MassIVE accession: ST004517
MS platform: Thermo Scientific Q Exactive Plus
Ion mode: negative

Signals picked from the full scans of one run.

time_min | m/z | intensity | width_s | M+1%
8.85 | 677.3031 | 2.4e5 | 3 | 75
8.86 | 1119.6609 | 1.1e6 | 3 | 57
8.86 | 443.1749 | 5.6e5 | 3 | 23
8.87 | 519.2087 | 7.2e5 | 4 | 26
8.87 | 338.1977 | 5.6e5 | 3 | 17
8.87 | 1043.6268 | 3.7e5 | 3 | 46
8.87 | 401.1931 | 2.7e5 | 3 | 18
8.87 | 288.1137 | 2.4e5 | 15 | -
8.87 | 482.2876 | 1.2e5 | 8 | 29
8.87 | 480.2970 | 1.2e5 | 3 | -
8.87 | 596.2580 | 9.3e4 | 3 | 61
8.89 | 146.9661 | 5.8e5 | 3 | -
8.89 | 364.9975 | 2.5e5 | 5 | 17
8.89 | 289.1083 | 1.1e5 | 4 | 18
8.90 | 315.1355 | 1.7e5 | 3 | -
8.91 | 1133.6405 | 1.9e5 | 6 | 54
8.92 | 146.9661 | 6.2e5 | 3 | -
8.92 | 395.0080 | 1.2e5 | 4 | 17
8.93 | 297.0982 | 5.3e5 | 3 | 14
8.93 | 243.1240 | 3.2e5 | 3 | 13
8.93 | 533.1881 | 1.2e5 | 3 | 27
8.95 | 481.2212 | 5.9e5 | 4 | 23
8.96 | 112.9857 | 1.1e6 | 17 | -
8.96 | 574.2815 | 1.4e5 | 3 | 61
8.96 | 883.5274 | 1.1e5 | 3 | 43
8.97 | 1163.6882 | 8.3e5 | 3 | 55
8.98 | 146.9661 | 6.1e5 | 3 | -
8.98 | 1087.6342 | 3.1e5 | 3 | 51
8.98 | 229.1084 | 1.5e5 | 3 | 11
9.00 | 373.1296 | 1.2e5 | 3 | 25
9.01 | 287.6120 | 7.9e5 | 15 | -
9.03 | 517.2295 | 4.1e5 | 3 | 26
9.03 | 1177.6676 | 1.4e5 | 6 | -
9.03 | 146.9661 | 6.5e5 | 4 | -
9.03 | 317.1509 | 3.4e5 | 3 | 18
9.05 | 487.1825 | 3.0e5 | 3 | 26
9.05 | 453.0864 | 1.2e5 | 3 | 22
9.06 | 735.3084 | 5.3e5 | 3 | 71
9.07 | 563.2347 | 8.5e5 | 3 | 28
9.07 | 447.2061 | 1.0e5 | 3 | 22
